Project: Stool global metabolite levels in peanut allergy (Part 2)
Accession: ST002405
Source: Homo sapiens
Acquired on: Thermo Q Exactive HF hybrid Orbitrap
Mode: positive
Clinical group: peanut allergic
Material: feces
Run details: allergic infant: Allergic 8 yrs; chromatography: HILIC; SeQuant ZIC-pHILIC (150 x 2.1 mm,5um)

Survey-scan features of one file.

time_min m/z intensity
6.00 157.0862 2.9e5
6.00 209.1288 2.5e5
6.00 248.1845 2.0e5
6.00 213.0990 1.8e5
6.00 187.0967 1.6e5
6.00 141.0663 1.6e5
6.00 297.1460 1.3e5
6.00 251.1050 1.3e5
6.00 314.2059 1.3e5
6.03 157.0975 8.6e5
6.03 204.0871 7.4e5
6.03 134.0816 6.7e5
6.03 305.1846 3.6e5
6.03 248.1866 3.0e5
6.03 152.0711 2.7e5
6.03 284.1137 2.5e5
6.03 170.0928 2.5e5
6.03 198.0763 2.5e5
6.03 239.1145 2.5e5
6.03 260.1140 2.1e5
6.03 221.1021 2.1e5
6.03 280.1279 1.9e5
6.03 276.1454 1.8e5
6.03 268.1278 1.8e5
6.03 173.0813 1.7e5
6.03 217.0712 1.6e5
6.03 319.1294 1.5e5
6.03 216.1429 1.5e5
6.03 191.1280 1.5e5
6.03 234.0966 1.5e5
6.03 234.0777 1.4e5
6.03 101.0796 1.4e5
6.03 174.1493 1.4e5
6.05 144.0656 5.0e5
6.05 256.1172 4.8e5
6.05 242.1143 4.2e5
6.05 118.0867 3.3e5
6.05 270.1339 3.1e5
6.05 256.1399 3.0e5
6.05 303.1688 2.1e5
6.05 172.1084 1.9e5
6.08 305.1872 3.3e5
6.08 221.1166 3.3e5
6.08 270.1324 3.3e5
6.08 220.0613 3.2e5
6.08 268.1026 3.1e5
6.08 271.1635 1.8e5
6.10 209.1290 1.9e5
6.12 313.1489 4.7e5
6.12 260.1596 4.7e5
6.12 229.0638 3.3e5
6.12 269.0869 2.8e5
6.12 132.1023 2.1e5
6.12 192.0691 1.6e5
6.12 288.1538 1.5e5
6.12 280.1302 1.5e5
6.12 217.1077 1.3e5
6.14 181.0975 3.9e5
6.14 134.0273 3.6e5
6.14 265.1479 3.2e5
6.14 268.1050 3.0e5
6.14 126.0554 2.9e5
6.14 219.0870 2.7e5
6.14 242.1384 2.4e5
6.14 303.1716 2.4e5
6.14 203.0916 2.3e5
6.14 222.0870 2.0e5
6.14 288.1454 2.0e5
6.14 195.0767 1.9e5
6.14 256.1916 1.8e5
6.14 201.0760 1.6e5
6.14 240.1430 1.6e5
6.14 286.1749 1.5e5
6.14 224.1036 1.5e5
6.16 220.0593 5.3e5
6.16 115.0506 4.3e5
6.16 157.0863 3.0e5
6.16 305.1227 2.9e5
6.16 185.0814 2.7e5
6.16 256.0804 2.7e5
6.16 229.0647 2.6e5
6.16 155.0536 2.4e5
6.16 278.1245 2.1e5
6.16 286.1771 1.6e5
6.16 236.1652 1.6e5
6.16 290.1248 1.6e5
6.16 189.0757 1.5e5
6.16 243.1033 1.5e5
6.16 132.0658 1.5e5
6.16 224.1121 1.5e5
6.16 216.1061 1.4e5
6.19 236.1841 4.1e5
6.19 256.1185 4.0e5
6.19 229.1428 2.1e5
6.19 273.1456 1.8e5
6.19 276.1428 1.7e5
6.19 233.1130 1.7e5
6.19 127.0870 1.6e5
6.19 136.0759 1.6e5
6.19 319.1298 1.5e5
6.19 290.1723 1.5e5
6.19 154.0866 1.4e5
6.21 300.1566 5.3e5
6.21 257.1139 5.3e5
6.21 215.0919 1.6e5
6.21 283.1384 1.4e5
6.21 224.1391 1.3e5
6.23 224.1281 6.7e5
6.23 144.0771 5.3e5
6.23 209.0648 5.1e5
6.23 99.0559 4.7e5
6.23 305.1507 3.7e5
6.23 256.0825 3.4e5
6.23 305.1256 2.6e5
6.23 118.0866 2.3e5
6.23 188.0381 2.3e5
6.23 278.1220 1.9e5
6.23 236.0926 1.8e5
6.23 254.1244 1.7e5
6.23 200.1112 1.6e5
6.23 267.1351 1.6e5
6.23 226.1437 1.4e5
6.26 206.1026 8.2e5
6.26 248.1495 8.0e5
6.26 158.0927 5.9e5
6.26 229.0969 4.8e5
6.26 257.1122 4.7e5
6.26 245.0946 4.5e5
6.26 313.1517 4.4e5
6.26 305.1481 3.5e5
6.26 265.1483 3.4e5
6.26 231.1333 2.7e5
6.26 243.1043 2.2e5
6.26 264.1354 2.2e5
6.26 167.0456 1.8e5
6.26 126.0552 1.7e5
6.26 285.1540 1.7e5
6.26 217.1078 1.5e5
6.26 197.1035 1.5e5
6.26 124.0761 1.4e5
6.26 202.0711 1.3e5
6.27 227.1030 8.5e5
6.27 260.1605 8.3e5
6.27 204.1234 7.4e5
6.27 241.1189 5.2e5
6.27 180.0659 3.8e5
6.27 167.0918 3.2e5
6.27 246.1691 3.2e5
6.27 306.1318 2.1e5
6.27 191.1028 1.9e5
6.27 90.0557 1.9e5
6.27 222.0879 1.9e5
6.27 285.1455 1.9e5
6.27 284.1136 1.8e5
6.27 302.1582 1.7e5
6.27 225.0870 1.5e5
6.27 266.1395 1.4e5
6.27 461.2079 1.4e5
6.30 256.1298 6.8e5
6.30 241.1173 5.4e5
6.30 198.0764 4.9e5
6.30 262.1278 4.8e5
6.30 214.0692 3.2e5
6.30 637.3204 2.3e5
6.30 254.1222 2.3e5
6.30 197.1288 1.9e5
6.30 285.1567 1.8e5
6.30 232.1554 1.6e5
6.30 306.1533 1.5e5
6.30 304.1376 1.5e5
6.30 173.1005 1.5e5
6.30 298.1744 1.5e5
6.30 290.1220 1.5e5
6.30 295.1298 1.4e5
6.30 219.3443 1.3e5
6.30 219.0874 1.3e5
6.32 300.1540 5.2e5
6.32 230.1023 4.1e5
6.32 220.0610 4.0e5
6.32 209.1031 3.3e5
6.32 281.1484 3.2e5
6.32 282.1347 2.6e5
6.32 306.1349 2.3e5
6.32 210.0767 1.7e5
6.32 212.1391 1.6e5
6.35 256.1284 9.1e5
6.35 114.0554 5.2e5
6.35 229.0975 4.5e5
6.35 227.1390 3.9e5
6.35 246.1705 2.2e5
6.35 248.1635 2.0e5
6.35 236.0911 1.7e5
6.35 233.1133 1.5e5
6.35 229.1442 1.5e5
6.37 232.1171 7.2e5
6.37 228.0981 6.8e5
6.37 246.1446 4.3e5
6.37 189.0761 3.2e5
6.37 282.1322 2.0e5
6.37 177.1316 1.9e5
